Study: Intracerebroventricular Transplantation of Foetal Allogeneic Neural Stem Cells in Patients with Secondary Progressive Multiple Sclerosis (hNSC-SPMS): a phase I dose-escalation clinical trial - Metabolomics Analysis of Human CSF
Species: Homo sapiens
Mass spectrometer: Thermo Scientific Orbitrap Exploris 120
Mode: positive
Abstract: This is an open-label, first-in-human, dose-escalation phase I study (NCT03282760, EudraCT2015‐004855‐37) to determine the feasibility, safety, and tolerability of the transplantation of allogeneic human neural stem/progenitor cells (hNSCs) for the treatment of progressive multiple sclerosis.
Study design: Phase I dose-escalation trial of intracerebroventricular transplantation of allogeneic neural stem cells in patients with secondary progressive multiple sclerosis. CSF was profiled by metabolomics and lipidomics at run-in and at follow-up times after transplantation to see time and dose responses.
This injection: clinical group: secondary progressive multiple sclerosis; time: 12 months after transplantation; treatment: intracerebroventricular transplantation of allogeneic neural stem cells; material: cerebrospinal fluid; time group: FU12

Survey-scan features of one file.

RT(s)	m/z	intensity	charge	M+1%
21	270.910	5.3e4	-	-
22	255.376	1.7e5	-	-
22	264.381	5.8e4	-	-
22	259.402	8.2e4	-	-
22	217.003	5.1e4	-	-
23	148.958	4.9e4	-	-
23	303.884	2.9e5	-	-
23	292.376	2.4e5	-	-
23	187.960	6.5e4	-	-
23	183.988	6.0e4	-	-
24	128.951	1.2e5	-	-
24	171.993	6.1e5	-	-
24	275.889	1.8e5	-	-
24	110.522	9.8e4	-	-
24	252.886	7.7e4	-	-
25	149.956	3.3e5	-	-
25	101.012	7.9e4	-	-
25	148.977	4.9e5	-	-
25	254.378	6.2e4	-	-
26	176.972	7.8e5	-	-
26	183.988	5.1e4	-	-
26	265.886	4.8e4	-	-
26	112.520	5.5e4	-	-
27	114.972	2.5e5	-	-
27	204.967	1.3e5	-	-
27	101.012	8.1e4	-	-
27	261.891	5.8e4	-	-
27	112.520	5.1e4	-	-
28	177.967	6.1e4	-	-
28	183.988	4.7e4	-	-
28	99.014	3.9e5	-	-
28	85.029	4.9e4	-	-
30	156.966	2.4e5	-	-
30	236.939	8.3e4	-	-
30	101.012	7.5e4	-	-
31	118.086	7.6e5	-	-
31	87.092	4.8e4	-	-
32	110.522	1.1e5	-	-
32	174.977	4.8e4	-	-
32	186.993	7.6e4	-	-
33	99.014	3.8e5	-	-
33	163.940	5.0e4	-	-
33	99.014	3.9e5	-	-
34	110.522	8.4e4	-	-
35	91.026	1.4e5	-	-
35	101.012	6.7e4	-	-
35	98.035	3.4e5	-	-
35	250.961	1.7e5	-	-
35	273.950	1.6e5	-	-
35	317.573	1.5e5	-	-
35	99.034	1.3e5	-	-
35	284.580	1.2e5	-	-
35	112.056	1.1e5	-	-
35	113.040	9.6e4	-	-
36	99.531	6.4e5	-	-
36	103.053	5.2e5	-	-
36	257.977	4.5e5	-	-
36	255.939	4.2e5	1	25
36	91.028	4.2e5	-	-
36	423.955	2.2e5	-	-
36	216.951	2.2e5	-	-
36	104.542	2.2e5	-	-
36	282.031	2.2e5	-	-
36	92.523	2.1e5	-	-
36	262.006	1.7e5	-	-
36	385.876	1.6e5	-	-
36	221.618	1.5e5	-	-
36	88.521	1.5e5	-	-
36	128.520	1.4e5	-	-
36	90.045	1.4e5	-	-
36	172.045	1.4e5	-	-
36	296.965	1.3e5	-	-
36	285.022	1.2e5	-	-
36	269.011	1.2e5	-	-
36	244.052	1.2e5	-	-
36	471.208	1.1e5	-	-
36	268.948	1.1e5	-	-
36	245.948	1.1e5	-	-
36	97.992	1.1e5	-	-
36	86.044	1.1e5	-	-
36	246.945	1.1e5	-	-
36	249.926	9.6e4	-	-
36	140.056	9.3e4	-	-
36	449.294	9.3e4	-	-
36	300.937	5.7e4	-	-
36	141.051	8.2e5	-	-
36	143.997	6.9e5	-	-
36	261.005	4.6e5	-	-
36	139.527	4.3e5	-	-
36	97.552	3.8e5	-	-
36	118.035	3.8e5	-	-
36	110.542	3.2e5	-	-
36	280.563	2.9e5	-	-
36	75.032	2.7e5	-	-
36	84.960	2.7e5	-	-
36	156.051	2.7e5	-	-
36	286.026	2.7e5	-	-
36	233.618	2.7e5	2	30
36	103.548	2.4e5	-	-
36	88.023	1.9e5	-	-
